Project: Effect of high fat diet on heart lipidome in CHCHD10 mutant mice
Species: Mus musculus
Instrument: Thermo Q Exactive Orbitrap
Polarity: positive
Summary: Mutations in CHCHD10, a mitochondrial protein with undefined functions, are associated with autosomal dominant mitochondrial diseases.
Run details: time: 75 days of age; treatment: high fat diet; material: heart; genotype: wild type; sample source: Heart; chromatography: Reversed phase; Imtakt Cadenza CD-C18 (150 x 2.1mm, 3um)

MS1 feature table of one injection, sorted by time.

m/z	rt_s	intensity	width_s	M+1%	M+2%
796.6183	1193	1.7e6	13	-	-
313.2732	1193	1.4e6	10	25	-
868.6067	1193	9.1e5	8	43	-
775.6043	1193	7.1e5	15	-	-
553.5376	1193	5.6e5	3	-	-
576.4940	1193	4.2e5	8	-	-
916.7440	1195	5.3e6	9	65	27
833.6503	1195	3.6e6	15	47	-
852.5857	1195	3.0e6	12	61	20
282.2787	1195	8.6e5	8	-	-
582.5945	1195	8.2e5	8	53	-
663.4953	1196	4.7e6	9	44	21
610.6243	1196	2.1e6	8	34	-
679.4695	1196	2.0e6	10	-	-
534.5244	1196	1.5e6	9	38	-
581.5723	1196	1.2e6	9	25	-
552.5351	1196	9.3e5	8	-	-
1074.0625	1196	8.3e5	8	82	-
596.6093	1196	7.3e5	9	42	-
819.6031	1196	2.9e5	9	-	-
559.5169	1197	3.5e6	8	40	5
823.6040	1197	1.5e6	27	-	-
667.5297	1197	1.4e6	10	53	-
575.4902	1197	1.3e6	8	-	-
595.5877	1197	8.2e5	8	-	-
766.5111	1197	6.4e5	9	-	-
772.5234	1197	6.4e5	7	-	-
861.6170	1197	6.4e5	15	-	-
817.5555	1197	6.1e5	7	-	-
766.5367	1197	4.8e5	22	-	-
872.6857	1197	4.4e5	9	-	-
712.5807	1197	4.1e5	14	-	-
281.2944	1197	3.7e5	6	-	-
793.6509	1197	3.1e5	8	-	-
852.6463	1198	4.2e6	10	63	18
804.5891	1198	4.0e6	9	49	-
776.6138	1198	3.2e6	10	-	-
705.4853	1198	3.0e6	9	47	-
798.5397	1198	1.7e6	26	62	-
736.5860	1198	1.5e6	9	56	-
724.5633	1198	1.4e6	9	43	-
895.5746	1198	9.0e5	21	44	-
584.5610	1198	8.4e5	12	59	-
921.5909	1198	8.2e5	8	55	-
876.6422	1198	6.8e5	6	-	-
736.5430	1198	3.9e5	25	-	-
596.5245	1198	3.2e5	5	-	-
606.5431	1198	3.0e5	5	-	-
915.7253	1198	2.6e5	7	-	-
806.5677	1199	1.5e6	28	-	-
849.5974	1199	1.1e6	10	58	-
832.5827	1199	9.6e5	25	59	-
827.6183	1199	9.5e5	10	50	-
865.5715	1199	6.2e5	9	72	-
928.7393	1199	4.3e5	9	-	-
741.5418	1199	4.1e5	6	-	-
718.5731	1199	3.9e5	10	-	-
609.5273	1199	3.3e5	7	-	-
613.4800	1199	3.2e5	3	-	-
757.5164	1199	2.6e5	6	-	-
574.5167	1199	2.5e5	7	-	-
808.5827	1200	3.6e6	14	48	-
819.6419	1200	8.2e5	12	-	-
858.5971	1200	6.6e5	23	65	-
771.6372	1200	3.5e5	22	-	-
732.6103	1200	2.8e5	18	-	-
830.5664	1201	6.3e5	13	46	-
578.5507	1201	5.8e5	9	-	-
1050.8364	1201	5.7e5	9	-	-
560.5396	1201	5.6e5	11	42	-
622.5397	1201	5.3e5	14	44	-
614.4828	1201	2.9e5	10	-	-
875.6297	1201	2.8e5	7	-	-
731.5769	1203	3.0e6	9	20	-
816.5238	1203	1.6e6	8	65	17
822.5388	1203	1.3e6	9	43	-
704.5946	1203	1.0e6	11	56	-
1155.8011	1203	5.5e5	9	72	-
896.6483	1203	4.2e5	9	-	-
871.6565	1203	3.8e5	10	-	-
879.6965	1203	3.5e5	8	44	-
768.6269	1203	3.1e5	15	74	-
701.4088	1203	2.4e5	12	-	-
710.5710	1204	2.6e6	11	47	-
833.6043	1204	7.1e5	19	-	-
715.5273	1204	7.0e5	11	53	-
855.6575	1204	5.4e5	11	50	-
540.5334	1204	4.7e5	8	41	-
731.5013	1204	4.3e5	11	47	-
600.5322	1204	2.6e5	5	-	-
742.5361	1205	1.3e6	9	46	-
890.6626	1205	9.8e5	11	-	-
801.6189	1205	3.8e5	20	-	-
579.5340	1205	3.7e5	8	-	-
613.4801	1205	2.8e5	5	-	-
758.6283	1205	2.8e5	9	-	-
793.6131	1206	3.3e6	13	71	-
670.5603	1206	5.5e5	14	44	-
806.5100	1206	3.3e5	16	69	-
536.1652	1206	2.7e5	34	-	-
605.5513	1207	1.8e6	11	45	11
822.5992	1207	1.8e6	12	-	-
784.5260	1207	1.4e6	8	54	19
791.5390	1207	9.8e5	22	-	-
847.6899	1207	3.8e5	6	-	-
898.7295	1207	2.9e5	8	72	-
666.4629	1207	2.5e5	9	-	-
864.6467	1209	5.5e6	11	56	-
829.6506	1209	2.6e6	29	-	-
337.2733	1209	6.4e5	14	-	-
1156.7662	1209	4.5e5	6	74	-
1134.7876	1209	4.2e5	7	67	-
912.7427	1209	2.8e5	8	-	-
369.3512	1209	2.8e5	11	-	-
730.6098	1210	4.4e5	15	-	-
904.7437	1210	3.9e5	9	62	-
886.6296	1210	3.8e5	11	61	-
846.7030	1210	3.0e5	5	-	-
954.6853	1210	2.8e5	7	-	-
766.5753	1211	3.0e6	12	44	-
853.6780	1211	2.5e6	8	51	-
909.5902	1211	4.3e5	7	-	-
878.6614	1211	3.7e5	15	65	-
728.6014	1211	2.9e5	18	56	-
708.5051	1212	1.3e6	19	34	-
716.5579	1212	4.4e5	11	48	-
840.5821	1212	4.4e5	12	-	-
870.6291	1212	4.2e5	16	-	-
424.4143	1212	3.5e5	9	-	-
824.6128	1213	3.7e6	11	48	15
872.7174	1213	3.6e6	11	60	16
783.6331	1213	1.7e6	9	46	-
863.6337	1213	1.1e6	35	-	-
751.5631	1213	9.2e5	54	-	-
1130.7521	1213	6.5e5	9	65	-
1108.7713	1213	5.4e5	11	-	-
579.4381	1213	4.7e5	9	47	-
614.5538	1213	3.4e5	6	-	-
754.6168	1213	2.8e5	14	75	-
631.5659	1213	2.6e5	18	-	-
639.4956	1214	5.9e6	9	46	11
655.4699	1214	2.3e6	8	44	13
563.4645	1214	1.5e6	8	47	-
558.5094	1214	9.0e5	11	-	-
799.6044	1214	8.7e5	11	-	-
888.6450	1214	4.6e5	14	67	-
813.6828	1216	5.1e6	13	47	14
794.6423	1216	2.9e6	13	-	-
756.6313	1216	1.9e6	12	44	-
823.6396	1216	1.9e6	12	-	-
617.5138	1216	1.7e6	9	55	12
700.5635	1216	1.2e6	9	45	-
827.6603	1216	1.0e6	9	-	-
599.5034	1216	7.0e5	20	-	-
523.4719	1216	6.9e5	11	54	-
835.6636	1216	5.9e5	11	35	-
681.4849	1217	5.1e6	12	43	13
285.2420	1217	5.8e5	12	-	-
817.5553	1217	5.6e5	14	-	-
738.6227	1217	4.5e5	12	73	-
361.2733	1217	4.4e5	9	-	-
1109.7745	1217	3.2e5	11	52	-
702.6030	1217	2.6e5	8	-	-
643.5292	1218	4.0e6	11	45	14
589.4800	1218	3.0e6	13	45	8
549.4875	1218	1.9e6	14	42	11
605.4539	1218	1.1e6	13	33	-
1006.8129	1218	8.4e5	9	64	21
625.5194	1218	6.6e5	11	59	-
387.2890	1218	5.8e5	11	23	-
880.6137	1218	5.3e5	6	45	-
567.4980	1218	3.2e5	13	-	-
726.6240	1218	3.0e5	8	-	-
874.5696	1218	2.4e5	8	-	-
584.5247	1219	5.9e6	12	36	9
1189.7651	1219	2.6e6	20	63	25
852.5868	1219	1.7e6	11	59	22
697.3651	1219	1.0e6	11	47	-
1171.7539	1219	7.8e5	13	66	-
741.5431	1219	2.8e5	11	-	-
707.5009	1220	2.4e6	20	-	-
669.5449	1220	2.1e6	16	40	13
736.5862	1220	9.8e5	11	52	31
388.3417	1220	6.9e5	59	-	-
923.2916	1220	6.9e5	9	71	-
922.2893	1220	6.8e5	9	-	-
825.6851	1221	1.2e6	11	65	-
904.7469	1221	2.8e5	6	-	-
722.5923	1221	2.5e5	18	-	-
850.6309	1223	2.7e5	8	68	-
853.6449	1223	2.5e5	11	-	-
828.6476	1224	4.7e6	29	-	-
905.7086	1224	6.3e5	6	52	-
338.3414	1224	4.4e5	33	-	-
664.5724	1224	3.7e5	7	-	-
651.5342	1224	3.3e5	20	-	-
385.2735	1224	2.5e5	6	-	-
782.6511	1224	2.5e5	12	-	-
925.2888	1224	2.5e5	8	-	-
526.2928	1224	2.4e5	8	-	-
850.6673	1225	5.5e6	12	62	16
798.6367	1225	1.8e6	13	-	-
842.5444	1225	1.8e6	9	54	17
876.6833	1225	1.7e6	11	56	21
916.6784	1225	1.6e6	9	63	18
750.5605	1225	1.5e6	50	-	-
818.5423	1225	1.2e6	8	47	16
311.2576	1225	1.1e6	12	22	-
830.6537	1225	9.9e5	28	-	-
742.5744	1225	7.3e5	9	34	-
854.6605	1225	6.4e5	9	-	-
627.5336	1225	5.5e5	11	45	-
914.7220	1225	2.4e5	8	-	-
821.6499	1226	5.0e6	9	40	-
770.6032	1226	1.6e6	11	53	-
881.7099	1226	4.5e5	6	59	-
733.5157	1226	3.6e5	8	39	23
712.5868	1227	2.5e6	16	48	-
848.5536	1227	1.5e6	13	56	-
824.5540	1227	1.0e6	14	47	-
604.5067	1228	2.7e6	8	44	-
890.6629	1228	1.9e6	11	63	-
717.5423	1228	9.1e5	13	49	-
780.6296	1228	5.2e5	8	-	-
639.6379	1228	4.3e5	9	54	-
846.6341	1228	4.0e5	8	56	-
672.5562	1228	3.9e5	11	64	-
1181.0391	1230	5.1e6	7	81	38
1154.0754	1230	2.6e6	6	78	35
667.6705	1230	1.5e6	9	50	-
610.5865	1230	1.3e6	9	33	26
653.6547	1230	1.2e6	9	59	27
530.5300	1230	8.1e5	11	46	-
624.6034	1230	6.8e5	8	-	-
1132.0929	1230	5.8e5	6	88	-
611.5899	1230	5.7e5	8	57	-
264.2680	1230	3.6e5	6	-	-
606.6550	1230	3.0e5	11	-	-
550.6281	1231	9.2e5	18	44	-
652.5865	1231	7.2e5	9	47	-
752.6374	1231	5.2e5	19	53	-
684.5792	1231	4.0e5	22	-	-
797.6238	1231	3.8e5	9	-	-
593.5139	1232	2.7e6	9	44	12
263.2367	1232	5.9e5	8	-	-
776.5937	1232	3.3e5	6	-	-
678.6025	1233	1.8e6	11	45	-
822.6007	1233	1.2e6	8	45	-
700.4732	1233	8.8e5	9	29	-
551.5502	1233	8.7e5	12	30	-
808.6577	1233	8.5e5	16	-	-
646.5239	1233	3.8e5	14	-	-
703.4817	1233	3.8e5	7	-	-
738.5808	1233	3.1e5	9	-	-
728.6025	1233	2.6e5	18	-	-
779.6583	1233	2.6e5	7	-	-
661.9506	1233	2.6e5	13	-	-
828.6904	1234	1.3e6	15	62	16
726.4894	1234	1.3e6	8	48	-
962.7860	1234	8.9e5	9	67	23
709.4971	1234	7.2e5	8	47	-
692.6166	1234	5.7e5	12	50	-
972.7363	1234	3.9e5	7	60	-
699.4710	1234	3.6e5	7	-	-
721.6534	1234	2.8e5	8	-	-
706.6337	1234	2.7e5	7	-	-
994.7164	1234	2.6e5	5	72	-
664.5894	1236	1.8e6	8	51	16
600.5709	1236	4.5e5	12	-	-
850.5687	1236	4.0e5	9	-	-
619.5834	1236	3.5e5	8	-	-
742.4630	1236	3.2e5	5	-	-
778.6536	1236	2.9e5	15	-	-
720.6484	1236	2.5e5	8	-	-
826.6631	1237	2.0e6	19	62	-
1180.0920	1237	9.5e5	7	66	27
618.5814	1237	5.3e5	13	-	-
844.5591	1237	2.6e5	8	-	-
624.2359	1238	3.2e6	8	64	39
630.5219	1238	2.1e6	8	45	27
636.5998	1238	1.2e6	12	35	-
719.5442	1238	5.4e5	19	-	-
849.5992	1238	4.1e5	8	-	-
556.5451	1238	4.0e5	7	-	-
665.6550	1238	2.7e5	6	-	-
744.6255	1239	2.2e6	12	49	12
665.5110	1239	2.1e6	7	-	-
693.6859	1239	9.3e5	7	47	-
820.6588	1239	8.3e5	14	-	-
679.6709	1239	7.8e5	9	45	-
650.6181	1239	5.0e5	7	-	-
698.5931	1239	4.5e5	19	61	-
740.5919	1239	4.5e5	11	50	-
771.6455	1239	3.6e5	11	-	-
724.6074	1239	2.8e5	19	40	-
365.3046	1239	2.5e5	13	-	-
946.7675	1239	2.4e5	19	-	-
691.5264	1240	2.9e6	8	52	16
661.5590	1240	2.5e6	9	-	-
892.6778	1240	2.2e6	13	68	-
829.5893	1240	1.4e6	15	-	-
726.5406	1240	1.3e6	9	-	-
946.7183	1240	1.1e6	8	51	-
968.6989	1240	1.1e6	7	53	-
707.5009	1240	9.8e5	11	50	-
714.5863	1240	9.5e5	26	49	-
923.6070	1240	6.4e5	9	57	-
682.4883	1240	6.3e5	7	-	-
644.5965	1240	5.1e5	7	43	-
822.6356	1240	4.0e5	7	-	-
906.6218	1240	2.4e5	19	-	-
800.6491	1241	4.1e6	11	56	11
854.6030	1241	1.7e6	12	52	-
824.5541	1241	7.7e5	12	-	-
626.5863	1241	3.2e5	13	-	-
570.4575	1241	3.2e5	11	-	-
893.6221	1241	2.9e5	5	-	-
903.6535	1243	7.5e5	12	61	-
818.5466	1243	6.3e5	8	51	-
1022.7492	1243	5.5e5	7	-	-
809.6161	1243	3.9e5	12	-	-
744.2064	1243	3.6e5	8	-	-
745.2071	1243	3.2e5	8	-	-
912.6041	1243	3.1e5	9	-	-
663.9492	1243	2.8e5	8	-	-
746.6047	1244	1.5e6	13	50	-
920.6418	1244	1.3e6	9	57	-
894.6833	1244	6.9e5	8	-	-
727.5438	1244	5.0e5	8	-	-
776.5937	1244	4.7e5	9	56	-
684.5039	1244	4.6e5	15	-	-
918.6953	1244	4.0e5	7	-	-
832.6576	1244	3.8e5	8	-	-
838.1488	1244	3.4e5	5	-	-
812.6130	1245	4.2e6	13	-	-
836.1685	1245	6.7e5	6	-	-
752.5942	1245	5.1e5	13	49	-
866.6613	1246	4.1e6	10	65	-
738.6008	1246	6.9e5	9	57	-
876.6829	1246	6.5e5	15	64	-
665.5796	1246	3.3e5	8	-	-
819.6936	1247	2.7e6	9	47	22
775.6689	1247	1.3e6	10	54	-
645.5434	1247	1.1e6	16	57	-
872.6346	1247	6.5e5	8	50	-
669.5357	1247	4.5e5	5	-	-
647.5010	1247	4.3e5	5	-	-
888.6443	1247	3.4e5	5	-	-
587.5505	1247	3.1e5	8	-	-
642.5451	1248	1.6e6	10	47	-
802.6770	1248	1.3e6	9	43	-
385.2730	1248	1.2e6	8	40	-
823.1612	1248	6.9e5	12	86	-
604.5774	1250	5.5e6	9	-	-
552.6075	1250	3.6e6	12	38	12
588.5575	1250	3.5e6	9	47	-
569.5400	1250	2.2e6	8	-	-
839.6967	1250	1.9e6	10	63	18
1198.0877	1250	1.7e6	12	43	-
345.3266	1250	8.0e5	9	-	-
1191.7797	1250	4.1e5	28	-	-
868.6767	1251	3.2e6	12	56	23
846.6196	1251	1.5e6	12	67	-
844.6713	1251	1.2e6	22	28	-
770.6428	1251	9.0e5	20	-	-
886.5865	1251	5.8e5	10	54	-
806.6410	1251	4.8e5	7	133	-
647.6296	1251	4.2e5	8	-	-
648.5541	1251	4.2e5	7	-	-
732.5885	1252	3.4e6	11	39	10
609.5332	1252	1.5e6	14	-	-
877.6391	1252	1.3e6	13	49	-
712.6113	1252	8.6e5	7	37	-
668.5608	1252	8.0e5	10	-	-
598.5407	1252	4.3e5	6	-	-
633.6164	1252	4.2e5	6	-	-
625.5072	1252	3.8e5	12	-	-
695.5178	1252	3.7e5	13	-	-
795.6327	1252	3.5e5	15	-	-
845.7201	1252	3.5e5	7	-	-
814.1236	1252	3.2e5	8	-	-
831.6045	1252	3.1e5	11	-	-
810.1504	1253	1.3e6	11	-	-
918.7587	1253	8.9e5	9	56	43
706.5732	1253	7.7e5	9	73	-
800.6713	1253	6.0e5	6	-	-
818.6063	1253	4.9e5	8	57	-
678.5275	1253	3.2e5	9	-	-
808.6193	1254	2.7e6	11	-	-
784.6140	1254	1.2e6	12	-	-
754.5725	1254	7.3e5	12	-	-
613.5495	1254	2.7e5	13	-	-
910.5995	1254	2.6e5	9	-	-
648.6325	1254	2.4e5	7	-	-
864.6459	1255	9.0e5	26	-	-
996.7340	1255	6.3e5	14	57	-
762.6379	1255	3.8e5	8	-	-
867.6052	1255	3.4e5	16	-	-
673.5141	1255	2.6e5	11	-	-
735.5720	1255	2.5e5	14	-	-
